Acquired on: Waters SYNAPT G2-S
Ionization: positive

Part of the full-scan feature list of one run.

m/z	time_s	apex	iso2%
362.367	1401	6.8e2	-
710.210	1401	6.3e2	-
326.376	1402	4.3e2	-
684.192	1404	7.4e2	-
834.236	1409	4.9e2	-
610.181	1412	4.5e2	-
515.539	1426	5.2e2	-
834.245	1431	4.6e2	-
459.474	1433	5.8e2	-
171.149	1435	5.3e2	-
142.035	1438	5.5e2	-
550.627	1440	4.2e2	-
459.477	1448	4.6e2	-
834.236	1450	5.6e2	-
354.284	1450	4.1e2	-
610.180	1453	5.0e2	-
833.239	1457	7.0e2	-
684.200	1463	1.3e3	-
610.183	1472	4.8e2	-
142.035	1483	4.6e2	-
758.225	1495	7.6e2	-
